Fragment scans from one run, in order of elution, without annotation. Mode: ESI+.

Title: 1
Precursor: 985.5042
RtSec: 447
       MZ    height
===================
 245.1159      53.4
 315.8682      57.3
 323.1518      62.1
 381.1562      80.6
 395.1732      70.8
 423.1952      87.4
 485.1916      67.9
 493.2251      57.3
 509.2396      55.4
 523.2536      84.5
 585.2527     100.0
 599.2740      57.3
 610.2820      54.4
 685.2951      88.3
 795.3965      64.1
 796.3740      60.2
 881.4133      63.1
 890.3525      63.1
$$$$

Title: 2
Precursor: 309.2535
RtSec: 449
       MZ    height
===================
 141.0866      12.6
 153.1086      15.1
 157.1063      12.4
 165.1296      12.4
 185.1202      15.5
 221.0699      13.8
 230.0869      12.4
 232.0896      13.8
 259.2017      17.7
 260.7326      12.6
 277.2159     100.0
 291.2115      12.9
 295.1642      12.9
 300.7082      12.1
 301.7098      12.1
 307.1530      12.4
 307.1884      12.4
 307.2285      23.1
$$$$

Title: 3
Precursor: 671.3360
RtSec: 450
       MZ    height
===================
 145.0833      51.0
 193.1040      50.0
 358.7588      51.0
 367.2174      78.9
 392.3068      54.8
 400.2757      58.7
 419.2304      55.8
 431.2553      53.8
 515.2678      52.9
 563.2491      84.6
 579.2593      97.2
 597.2665      55.8
 599.2861     100.0
 607.2628      63.5
 639.3848      51.9
 653.2999      87.5
 667.3759      66.4
 669.2870      67.3
$$$$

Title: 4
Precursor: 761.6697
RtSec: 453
       MZ    height
===================
 262.1769      29.9
 263.1789      13.2
 317.2102       8.0
 319.2283       9.9
 344.1577       8.6
 374.3026      13.0
 392.2542       7.7
 392.3133     100.0
 393.3188      26.0
 394.3175       8.5
 395.2623       9.2
 465.2466       8.0
 531.7505       7.7
 549.1964       7.7
 581.8516       7.7
 703.3629       8.8
 759.4285      10.5
 759.4965      11.6
$$$$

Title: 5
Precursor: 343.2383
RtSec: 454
       MZ    height
===================
 105.0714      15.9
 123.0823      16.1
 129.0731      16.7
 139.1326      24.7
 168.0822      16.9
 172.0482      17.7
 187.1437      16.1
 196.1135     100.0
 197.1181      26.0
 198.1026      17.2
 201.1600      15.1
 215.1013      16.9
 239.1778      20.6
 263.1837      17.5
 327.2318      29.7
 341.1681      18.0
 341.2108      15.4
 341.2576      21.1
$$$$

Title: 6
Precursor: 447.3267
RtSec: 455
       MZ    height
===================
 181.0985      51.8
 214.1712      53.1
 215.1246      58.0
 217.1961      60.5
 230.0930      51.8
 241.1688      59.3
 283.1920     100.0
 295.0309      65.4
 298.2146      81.5
 317.1781      59.3
 327.2730      53.1
 360.2644      51.8
 361.2131      54.3
 366.3257      53.1
 383.6855      55.5
 388.1735      59.3
 402.2530      56.8
 445.4208      53.1
$$$$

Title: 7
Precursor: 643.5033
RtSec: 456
       MZ    height
===================
 142.9792      80.3
 161.0948      73.8
 223.1341      85.3
 291.2014      77.1
 319.0984      78.7
 319.2188      82.0
 320.2217      95.1
 355.3257      75.4
 374.3101      78.7
 383.1477      80.3
 403.2439      82.0
 466.2857      75.4
 477.3297      75.4
 532.9486     100.0
 611.4177      78.7
 612.7224      75.4
 641.5103      75.4
 641.9186      80.3
$$$$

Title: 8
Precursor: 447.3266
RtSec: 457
       MZ    height
===================
 105.0735      72.0
 158.9300      69.1
 160.1290      92.6
 169.0227      64.7
 187.1172      70.6
 196.0995      73.5
 210.1106      77.9
 210.8324      64.7
 253.1506      66.2
 273.1293      85.3
 285.0672     100.0
 294.1465      67.6
 298.2141      75.0
 345.1477      69.1
 410.3197      83.8
 417.2500      75.0
 445.2867      88.2
 445.3348      69.1
$$$$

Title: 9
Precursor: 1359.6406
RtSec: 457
       MZ    height
===================
 241.1102      82.1
 259.1158      66.7
 367.1376      65.4
 374.2993     100.0
 390.2860      53.9
 441.0638      56.4
 469.1437      60.3
 499.3032      66.7
 654.2651      52.6
 655.2632      52.6
 683.1693      53.9
 729.2789      55.2
 739.3199      66.7
 815.3884      52.6
 911.3864      65.4
 973.5126      52.6
1020.2631      53.9
1165.7539      57.7
$$$$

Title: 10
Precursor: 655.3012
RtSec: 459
       MZ    height
===================
 296.1293      21.5
 327.2305      20.4
 345.1994      17.2
 354.2741      20.4
 367.1317      17.7
 374.3011     100.0
 375.3076      55.1
 391.2142      15.3
 548.3616      15.6
 619.2687      23.4
 619.7681      19.1
 620.2578      24.5
 652.2711      46.0
 652.3187      19.1
 652.7729      55.1
 653.2455      20.7
 653.2796      26.9
 653.3704      21.2
$$$$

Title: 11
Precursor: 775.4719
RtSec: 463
       MZ    height
===================
 143.0865      13.2
 331.0354      17.4
 338.1874      20.2
 347.2585      13.7
 374.3027      29.5
 383.9354      13.7
 425.7482      15.8
 428.2361      13.7
 429.3198      15.3
 455.2823      15.8
 491.2652      14.0
 655.3929     100.0
 656.3985      34.7
 657.4065      22.8
 715.4196      21.8
 716.4079      18.6
 737.3412      14.0
 773.4850      18.9
$$$$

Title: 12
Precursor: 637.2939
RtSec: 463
       MZ    height
===================
 343.2255      23.8
 385.2116      20.3
 473.2240      22.1
 487.2947      23.5
 499.2112      47.3
 517.2274      27.8
 518.2468      26.3
 519.2267      25.6
 535.2389      24.9
 545.2261     100.0
 546.2204      22.8
 547.2364      21.7
 548.2380      26.3
 564.2289      26.0
 573.2178      32.4
 574.2067      31.3
 634.4090      20.3
 635.4338      23.8
$$$$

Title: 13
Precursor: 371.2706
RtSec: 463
       MZ    height
===================
 141.1341      51.9
 181.9433      41.7
 208.1366      50.0
 210.2261      46.3
 221.1323      41.7
 239.1398      43.5
 276.1999      50.0
 293.1304      43.5
 308.2646      43.5
 318.2746      50.9
 326.3020      43.5
 328.2339      48.1
 350.7122      43.5
 369.2018      42.6
 369.2393     100.0
 369.2664      63.0
 369.2947      43.5
 369.3489      47.2
$$$$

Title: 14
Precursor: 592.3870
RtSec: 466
       MZ    height
===================
 183.1122       9.0
 219.0354       8.3
 241.0878       8.6
 267.1202       9.4
 293.2043       8.8
 331.1682       8.5
 336.2851      15.5
 353.1711       8.6
 381.3065       8.5
 385.7142       9.7
 405.2610     100.0
 406.2620      35.0
 462.2838       8.8
 504.4062       8.8
 552.2621       9.4
 567.2631       8.5
 589.3948      13.2
 590.3854      11.4
$$$$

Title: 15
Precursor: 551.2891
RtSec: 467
       MZ    height
===================
 171.0072      33.1
 268.1523      36.7
 421.2349      35.5
 449.2372      40.9
 451.2346      35.5
 460.2236      36.1
 461.2355      89.9
 462.2381      33.1
 464.2181      46.8
 479.2360      40.9
 495.2590      43.2
 495.2906      32.0
 523.2604      42.6
 524.2763      32.6
 533.2527     100.0
 534.2686      36.7
 548.2298      36.1
 549.3555      49.1
$$$$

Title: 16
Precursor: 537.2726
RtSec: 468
       MZ    height
===================
 134.0565      28.3
 161.0995      28.3
 204.0704      28.9
 306.1847      28.9
 407.1900      42.8
 409.2365      51.0
 418.6890      30.4
 421.2057      44.3
 435.2271      43.3
 450.2217      34.0
 479.1956      30.9
 481.2554      39.2
 508.2464      39.7
 509.2536     100.0
 510.2556      30.4
 511.2597      51.0
 535.2386      36.1
 535.3516      28.9
$$$$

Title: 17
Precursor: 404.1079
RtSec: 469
       MZ    height
===================
  91.0567       3.8
 365.1890       3.5
 389.3222       3.8
 402.0916     100.0
$$$$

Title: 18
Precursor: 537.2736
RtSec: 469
       MZ    height
===================
 124.9050      19.2
 234.1643      20.4
 236.1204      21.9
 250.1162      19.6
 409.2411      47.7
 436.2260      33.1
 437.2324      25.4
 438.2315      31.2
 449.1935      59.2
 450.2037      21.1
 481.2562      35.0
 482.2659      25.0
 509.2531     100.0
 510.2107      20.4
 510.2654      26.2
 534.3817      30.8
 535.3764      28.1
 535.6337      21.5
$$$$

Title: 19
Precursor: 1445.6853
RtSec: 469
       MZ    height
===================
 138.0325      78.6
 153.0541      78.6
 173.0902      76.8
 241.1064      82.1
 257.1136      80.4
 335.2768      80.4
 634.4265     100.0
 687.3035      71.5
 743.4466      87.5
 827.3630      75.0
 883.1738      80.4
 901.3597      85.8
 973.3979      76.8
 987.4141      89.3
1012.4755      94.7
1120.3779      73.2
1255.5984      89.3
1375.3240      71.5
$$$$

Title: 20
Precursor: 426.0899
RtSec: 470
       MZ    height
===================
 136.1219       9.8
 175.1158      11.2
 189.1337      10.8
 197.1342      13.6
 238.2228       9.9
 281.2322       9.8
 296.7075       9.9
 325.2018      11.0
 327.2348      11.5
 347.1757      10.3
 373.2781       9.9
 407.3292      11.2
 423.1559      17.3
 423.2202      10.6
 423.3056      18.9
 424.0722     100.0
 424.2328      10.1
 424.3804      12.9
$$$$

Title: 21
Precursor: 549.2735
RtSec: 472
       MZ    height
===================
 361.2335      61.7
 362.2416      17.7
 419.1833      14.7
 421.2352      16.4
 422.2439      13.6
 433.2020      23.3
 447.2203      21.4
 449.2328      25.1
 475.2113      20.0
 492.2151      12.9
 493.2608      76.2
 494.2610      45.4
 520.2520      15.2
 521.2554     100.0
 522.2535      25.1
 523.3344      14.1
 547.2292      22.6
 547.3486      18.2
$$$$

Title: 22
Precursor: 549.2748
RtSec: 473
       MZ    height
===================
 201.1303      18.2
 218.9443      16.5
 278.2999      16.5
 361.2342      51.8
 419.2310      19.3
 421.2364      36.2
 433.2042      33.3
 448.2190      17.4
 449.2375      19.9
 461.1953      41.7
 461.2269      24.1
 493.2647      31.4
 494.2571      24.9
 503.2360      17.9
 506.2268      19.3
 521.2540     100.0
 522.2563      35.9
 547.2370      43.1
$$$$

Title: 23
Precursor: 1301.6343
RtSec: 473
       MZ    height
===================
 282.1007      70.4
 371.1398      82.9
 382.1505      76.6
 387.1697      86.0
 470.9071      70.4
 643.2794      73.4
 653.2425     100.0
 653.3018      81.3
 667.2848      84.4
 841.3892      76.6
 891.4555      75.0
 916.3925      75.0
 924.3073      75.0
 946.5469     100.0
 974.4107      76.6
1025.4703      96.9
1064.1761      76.6
1111.4990      79.7
$$$$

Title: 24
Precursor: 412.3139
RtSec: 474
       MZ    height
===================
 125.9436       4.0
 137.1385       3.8
 155.9532       3.7
 175.1464       3.7
 182.9615       3.7
 228.0805       5.0
 235.1582       4.2
 301.1772       4.9
 309.6734       3.8
 316.1895       3.8
 325.1729       9.8
 326.1737       4.8
 371.1537       4.7
 375.7894       4.9
 376.3181     100.0
 376.3789       3.8
 377.3235      15.5
 410.3248       4.1
$$$$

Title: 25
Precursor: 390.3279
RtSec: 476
       MZ    height
===================
  97.1015       9.2
 135.1169      15.3
 147.1120      10.2
 167.0385      10.7
 182.1602      11.7
 217.1928      13.8
 262.1755      12.7
 280.1954       8.5
 300.1627       8.7
 301.2899      15.6
 319.2982     100.0
 320.3026      29.6
 336.3264      90.5
 337.3274      16.6
 350.2677       8.9
 354.3396      19.2
 372.3021      18.7
 375.2941       9.9
$$$$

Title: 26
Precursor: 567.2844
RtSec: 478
       MZ    height
===================
 171.1244      40.7
 421.1984      40.7
 422.2041      39.3
 450.2426      69.3
 452.2287      43.3
 476.2187      48.7
 477.2263      45.3
 493.2468      38.7
 496.2827      76.0
 523.2115      45.3
 523.2658      76.6
 524.2738     100.0
 525.2767      48.7
 539.2604      60.0
 549.2459      43.3
 549.2719      82.7
 550.2554      44.7
 556.8041      40.7
$$$$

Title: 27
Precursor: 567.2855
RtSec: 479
       MZ    height
===================
 131.0848      32.3
 362.9181      37.6
 435.2209      34.4
 448.2224      34.9
 450.2396      55.9
 467.1966      33.3
 476.2237      34.4
 479.2594      34.4
 494.2609      64.5
 495.2798      78.5
 496.2794      39.2
 508.2489      36.5
 523.2657     100.0
 524.2780      64.0
 539.2642      66.6
 540.2641      63.4
 549.2518      66.6
 550.2534      42.5
$$$$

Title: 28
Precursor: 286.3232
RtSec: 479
       MZ    height
===================
 113.1308      55.0
 143.0838      52.5
 146.1037      51.3
 161.1350      78.8
 173.0826      50.0
 185.1051      72.5
 191.0188      61.2
 207.1296      55.0
 208.1705      50.0
 211.1239      61.2
 215.1069      53.8
 223.9640      51.3
 237.1584      50.0
 240.1621      55.0
 253.2217      52.5
 265.1483      83.7
 269.1278      53.8
 284.2911     100.0
$$$$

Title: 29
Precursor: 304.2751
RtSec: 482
       MZ    height
===================
  92.9753      43.1
 123.1211      40.5
 149.1320      42.3
 154.0826      39.7
 173.0956      41.4
 177.1672      40.5
 197.8922      38.8
 209.0499      38.8
 214.1010      42.3
 249.1825      41.4
 258.2318      48.3
 259.2406     100.0
 261.2659      42.3
 268.1818      50.9
 271.2506      43.1
 275.2045      49.1
 287.2345      94.0
 300.0248      42.3
$$$$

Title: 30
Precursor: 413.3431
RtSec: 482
       MZ    height
===================
 106.0526      25.2
 155.0822      29.1
 163.0478      26.2
 192.8521      31.1
 266.7758      26.2
 280.1288      27.7
 324.2087      27.2
 345.2375      26.7
 351.2890      27.2
 359.2936      31.5
 361.6513      27.2
 376.3193     100.0
 377.3157      41.8
 389.2282      34.5
 393.3202      42.2
 411.2424      34.5
 411.2948      52.4
 411.3220      51.9
$$$$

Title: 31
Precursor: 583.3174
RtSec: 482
       MZ    height
===================
 128.0629       9.3
 135.1162       9.3
 239.1853      10.6
 302.2384      11.7
 304.2625     100.0
 305.2643      23.9
 339.2019       9.5
 425.1723      10.2
 449.1961      15.1
 488.2470       9.7
 507.8180      11.4
 536.2431      18.6
 551.2571      13.3
 552.2661      10.8
 553.2645      10.2
 555.3052      14.4
 556.3034       9.7
 580.3651      13.8
$$$$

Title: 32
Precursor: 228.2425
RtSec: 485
       MZ    height
===================
  75.9548      34.8
  93.0098      40.0
 106.9851      28.1
 109.1012      30.4
 145.9326      35.6
 147.1013      37.8
 149.1283      38.5
 177.0213      41.5
 181.9454      31.9
 186.9589      26.7
 190.1012      31.9
 210.2198     100.0
 213.0453      26.7
 214.9433      40.0
$$$$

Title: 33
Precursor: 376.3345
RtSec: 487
       MZ    height
===================
 156.9516      48.6
 169.1027      37.9
 172.9858      56.3
 187.0707      56.3
 222.1689      47.6
 248.2036      45.6
 263.1965      38.8
 267.2119      43.7
 271.2575      45.6
 284.1169      43.7
 289.1470      39.8
 314.7054      45.6
 316.1652      39.8
 326.1577      39.8
 327.7230      49.5
 333.7124      43.7
 340.7214      44.7
 374.3078     100.0
$$$$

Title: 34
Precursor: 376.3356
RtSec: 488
       MZ    height
===================
 129.0651       8.8
 154.0434      10.4
 243.9397       9.2
 254.1997       7.9
 269.2001       9.2
 309.2085       9.0
 316.3076       8.6
 326.2191       9.3
 333.1349      11.1
 334.0363       9.9
 337.2532      12.8
 339.7013       7.9
 344.1723       9.7
 349.2004       8.1
 357.7081       9.2
 373.2779       7.9
 374.1987      11.3
 374.3048     100.0
$$$$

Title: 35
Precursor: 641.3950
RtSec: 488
       MZ    height
===================
 133.0954      51.1
 150.0647      55.4
 237.1772      45.6
 257.1302      46.7
 278.1777      45.6
 295.0823      46.7
 312.2112      47.8
 333.2364      97.8
 334.2364      50.0
 337.1204      66.3
 339.2906      55.4
 343.2131      58.7
 357.1962      48.9
 531.2228      55.4
 537.8066      47.8
 596.3268      47.8
 637.4208      50.0
 639.3948     100.0
$$$$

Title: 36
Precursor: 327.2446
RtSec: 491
       MZ    height
===================
 124.0168      51.8
 179.1029      55.5
 191.1119      54.2
 221.1491      44.6
 223.1054      54.2
 227.1375      49.4
 248.0337      59.0
 271.2043      50.6
 279.2298      48.2
 280.2683      44.6
 282.2742      42.2
 286.3132      28.9
 297.2148      49.4
 325.2139     100.0
 325.2657      35.0
$$$$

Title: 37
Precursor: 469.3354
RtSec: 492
       MZ    height
===================
 197.0306      44.2
 219.1766      44.2
 239.1911      56.8
 247.0630      50.5
 265.2531      54.7
 343.1992      59.0
 356.8717      50.5
 373.6816      62.1
 385.2214      49.5
 404.3258      48.4
 404.3578      45.3
 407.2040      66.3
 421.8585      52.6
 443.4015      51.6
 455.2930      46.3
 462.3733      48.4
 466.5357     100.0
 467.5323      98.9
$$$$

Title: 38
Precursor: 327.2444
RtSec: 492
       MZ    height
===================
  47.9275      41.2
  68.0680      30.6
 125.1388      33.5
 143.0894      30.6
 151.1131      30.0
 161.1376      30.6
 165.7911      31.8
 267.2778      28.8
 274.0769      34.1
 279.2340      31.8
 280.1791      37.1
 284.2107      30.6
 285.9075      28.2
 287.9165      31.2
 293.1742      29.4
 306.1921      28.8
 324.2571      44.7
 325.2724     100.0
$$$$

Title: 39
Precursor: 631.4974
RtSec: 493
       MZ    height
===================
 324.2632       3.9
 325.2143       3.6
 327.2291     100.0
 328.2322      23.8
 345.2408      16.6
 346.2494       6.3
 362.9297       3.4
 628.3511      10.9
$$$$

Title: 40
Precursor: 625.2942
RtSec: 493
       MZ    height
===================
 305.2543      31.2
 323.2575     100.0
 327.2284      67.2
 328.2266      26.7
 343.2275      27.5
 345.2427      30.4
 451.2094      51.0
 465.2262      56.7
 466.2360      39.7
 492.2551      34.8
 521.2566      25.1
 537.2458      28.3
 538.2589      47.8
 539.2567      42.1
 565.2468      54.7
 566.2571      26.3
 581.2524      26.7
 623.3888      38.9
$$$$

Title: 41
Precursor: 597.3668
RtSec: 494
       MZ    height
===================
 194.0811      86.4
 235.1369      74.0
 275.0871     100.0
 276.9438      90.1
 291.2360      69.1
 292.2579      72.8
 292.2700      70.4
 327.2275     100.0
 364.1914      70.4
 395.6700      70.4
 434.3639      66.7
 446.7861      76.5
 475.3000      77.7
 476.3064      80.2
 517.2746      66.7
 528.2628      70.4
 595.1647      88.8
 595.2812      81.5
$$$$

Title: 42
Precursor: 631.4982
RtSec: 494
       MZ    height
===================
 166.9692       8.7
 288.9246      10.4
 321.2451       8.4
 323.2635       9.0
 324.2536      12.8
 327.2283     100.0
 328.2326      50.0
 345.2392      18.9
 346.2469       8.5
 368.2587       8.8
 437.2678       8.7
 448.2680       9.6
 455.8034       8.0
 491.2771       9.1
 510.7416       8.2
 628.3525      41.7
 629.3527      24.8
 629.4399       9.1
$$$$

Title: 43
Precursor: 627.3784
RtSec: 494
       MZ    height
===================
 115.0737       9.4
 306.2615      13.3
 321.2359      22.1
 323.2587      34.9
 327.2306      68.2
 345.2411      19.9
 423.7497       9.7
 424.8999      11.9
 451.2168      10.0
 465.2387      11.9
 479.2351       9.3
 523.2275      12.7
 535.2334       9.7
 537.2499       9.9
 538.2551      19.0
 539.2563      19.1
 565.2549       9.3
 625.2646     100.0
$$$$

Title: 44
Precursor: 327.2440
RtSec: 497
       MZ    height
===================
 108.1183      18.2
 126.1516      19.1
 176.9871      12.9
 190.7797      14.1
 215.1508      14.1
 221.0994      14.4
 227.1171      14.1
 247.8871      12.9
 251.1418      29.4
 252.1476      15.6
 269.2292      14.1
 270.1607      15.0
 291.3235      14.1
 304.9677      13.2
 305.3640      15.3
 318.2350      14.4
 325.2076      70.0
 325.2714     100.0
$$$$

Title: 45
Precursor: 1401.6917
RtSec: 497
       MZ    height
===================
 227.0871      78.6
 255.1172      69.6
 345.2361      92.9
 349.0291      69.6
 359.1772      71.5
 376.3147      71.5
 534.3320      96.4
 555.2283      71.5
 587.2397      85.7
 653.4146      83.9
 695.3890     100.0
 743.3883      67.9
 769.4232      71.5
 770.3950      78.6
 853.4050      71.5
 899.3827      73.2
1025.4554      67.9
1197.5548      71.5
$$$$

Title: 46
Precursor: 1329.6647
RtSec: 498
       MZ    height
===================
 225.0406      81.4
 226.9544     100.0
 277.1761      71.2
 309.1313      69.5
 389.0836      67.8
 491.1807      77.9
 642.9877      77.9
 683.0699      74.6
 698.3152      67.8
 701.2316      88.1
 715.7185      89.8
 771.3732      79.7
 954.4138      72.9
 967.4301      77.9
 996.9730      67.8
1042.9075      77.9
1218.0958      83.0
1252.9088      74.6
$$$$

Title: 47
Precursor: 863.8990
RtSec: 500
       MZ    height
===================
 189.0603      69.9
 231.1386      72.1
 373.1368      63.5
 378.1497      87.1
 395.1694      75.3
 425.3413      60.2
 430.9951      59.2
 465.1691      65.6
 481.2306      69.9
 725.3035      59.2
 768.3128      82.8
 797.2996      63.5
 860.3686     100.0
 860.8655      89.2
 861.3389      73.1
 861.3774      91.4
 861.4875      71.0
 861.8659      69.9
$$$$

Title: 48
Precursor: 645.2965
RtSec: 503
       MZ    height
===================
 350.3125      33.9
 398.6602      33.9
 460.2266      37.4
 490.3467      35.1
 533.2554      41.4
 537.2214     100.0
 538.2339      55.2
 555.2402      36.2
 572.2294      67.3
 573.2413      42.5
 581.2137      89.1
 582.2146      58.6
 583.2336      46.0
 629.3893      35.1
 642.3007      52.3
 643.3982      55.2
 643.4195      35.1
 643.4385      64.4
$$$$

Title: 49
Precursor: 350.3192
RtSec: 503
       MZ    height
===================
 132.0343      87.5
 158.9648      89.3
 171.1348      80.4
 234.0579      80.4
 244.1008      75.0
 251.1087      75.0
 282.0907      80.4
 286.0855      82.1
 286.2243      89.3
 300.1903      91.1
 312.1191      82.1
 317.2874      75.0
 318.1032      94.7
 328.1298      89.3
 333.1160      75.0
 334.3011      76.8
 348.1778      78.6
 348.2833     100.0
$$$$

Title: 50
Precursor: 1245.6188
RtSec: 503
       MZ    height
===================
 605.2787       3.3
 609.2629       3.8
 623.2857     100.0
 624.2878      38.4
 625.2935      12.4
$$$$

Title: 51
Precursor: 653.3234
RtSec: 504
       MZ    height
===================
 211.1585      35.4
 262.9315      34.8
 274.2216      34.8
 407.3693      45.6
 420.8216      38.0
 488.1942      38.0
 548.2812      40.5
 561.2491     100.0
 575.2626      90.5
 576.2679      39.2
 579.2541      39.2
 585.2441      49.4
 589.2364      35.4
 590.2504      35.4
 603.2516      47.5
 635.2850      52.5
 636.2861      44.3
 651.4015      35.4
$$$$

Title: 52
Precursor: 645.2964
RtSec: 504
       MZ    height
===================
 148.0995      49.5
 218.1527      56.3
 279.2267      49.5
 371.2545      50.5
 458.7137      62.1
 474.7537      52.4
 505.2019      57.3
 507.2200      52.4
 527.2535      78.6
 533.2480      49.5
 537.2184     100.0
 555.2414      88.3
 556.2380      57.3
 581.2135      68.9
 601.8095      50.5
 642.3708      95.1
 643.3345      73.8
 643.4153      50.5
$$$$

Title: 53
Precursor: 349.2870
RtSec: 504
       MZ    height
===================
 115.0757      47.7
 119.0893      57.9
 149.0334      59.1
 153.8948      51.1
 177.0794      55.7
 236.0615      50.0
 240.0846      50.0
 245.2336      62.5
 262.0640      48.9
 264.0866      54.6
 283.0840      65.9
 303.1002      48.9
 306.1950      52.3
 307.6663      50.0
 308.1866      70.5
 331.1319      55.7
 347.1815      53.4
 347.2563     100.0
$$$$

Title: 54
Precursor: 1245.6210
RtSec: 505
       MZ    height
===================
 158.9671       7.5
 181.1194       8.2
 221.1463       8.0
 275.1185       8.2
 362.9199       7.9
 365.3198       9.6
 406.1649       8.9
 420.0296       7.9
 424.9052       7.9
 517.2153       7.5
 609.2918      11.4
 620.3104       8.6
 623.2859     100.0
 624.2816      43.2
 625.2936      18.0
 631.2524       8.0
 645.2640      12.7
 972.0322       8.0
$$$$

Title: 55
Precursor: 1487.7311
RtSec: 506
       MZ    height
===================
 155.0722      68.7
 207.1551      68.7
 273.1778      61.2
 359.1765      56.7
 453.3465      80.6
 496.2249      58.2
 509.4559      67.2
 616.2086      58.2
 623.2760      92.6
 624.3070      80.6
 764.4013      61.2
 802.3574      65.7
 817.4730      61.2
 983.7256      56.7
1011.4248      58.2
1078.3162     100.0
1284.6052      62.7
1461.6116      89.6
$$$$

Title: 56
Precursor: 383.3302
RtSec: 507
       MZ    height
===================
  95.0884      54.3
 136.1245      51.4
 142.1563      52.4
 145.0999      50.5
 199.1654      45.6
 202.1393      58.2
 238.2150     100.0
 257.1426      45.6
 267.0913      47.6
 269.7191      48.5
 285.1575      53.4
 295.1537      53.4
 346.9834      47.6
 348.2226      49.5
 349.1182      49.5
 363.3001      66.0
 370.7415      51.4
 381.3173      77.7
$$$$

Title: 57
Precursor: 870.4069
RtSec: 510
       MZ    height
===================
 307.1817      36.7
 346.0534      36.7
 416.1736      40.6
 465.2172      40.6
 466.7621      39.9
 472.3205      37.5
 481.1976      37.5
 488.8542      37.5
 542.0274      39.9
 684.2815      39.9
 750.4525      41.4
 770.8252      38.3
 803.3504      42.2
 867.3591      70.3
 867.5303     100.0
 867.7230      39.9
 868.5368      66.4
 868.8619      39.1
$$$$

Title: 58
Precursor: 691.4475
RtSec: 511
       MZ    height
===================
  95.0864       5.9
 115.0780       5.7
 123.0814       5.8
 260.1446       6.5
 273.1057       9.5
 298.8782       7.5
 313.1620       7.3
 318.1459       6.4
 355.2352       8.9
 357.2027     100.0
 358.2056      30.2
 398.2415       6.7
 513.2769       6.5
 616.2585       6.3
 670.1893       7.4
 688.4576       6.7
 689.4479      15.1
 691.4482      15.0
$$$$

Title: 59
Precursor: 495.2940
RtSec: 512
       MZ    height
===================
 121.0606      35.8
 146.1154      53.2
 151.0321      57.8
 189.9720      38.5
 226.9535      87.1
 234.0485      67.9
 270.0717      41.3
 301.1734      40.4
 315.1885      37.6
 329.1576      36.7
 357.1977     100.0
 366.2751      39.4
 375.7195      36.7
 377.0631      47.7
 389.2317      38.5
 441.3214      46.8
 451.2216      39.4
 479.3565      46.8
$$$$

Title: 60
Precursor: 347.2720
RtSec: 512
       MZ    height
===================
 185.1021      68.2
 205.2147      69.8
 219.1472      77.8
 241.0785      68.2
 257.9917      69.8
 262.1090      71.4
 262.1606     100.0
 273.0724      96.8
 281.0752      76.2
 299.7040      79.4
 300.1899      69.8
 303.1004      85.7
 305.1616      65.1
 307.2335      77.8
 308.0538      68.2
 313.1709      79.4
 313.2483      74.6
 315.2026      69.8
$$$$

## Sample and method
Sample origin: Cyanobacteria
Mass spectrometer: maXis
Preparation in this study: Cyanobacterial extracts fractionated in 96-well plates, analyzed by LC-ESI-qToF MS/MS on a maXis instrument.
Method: LC-ESI-qToF MS/MS, maXis
Project: Cyanobacteria
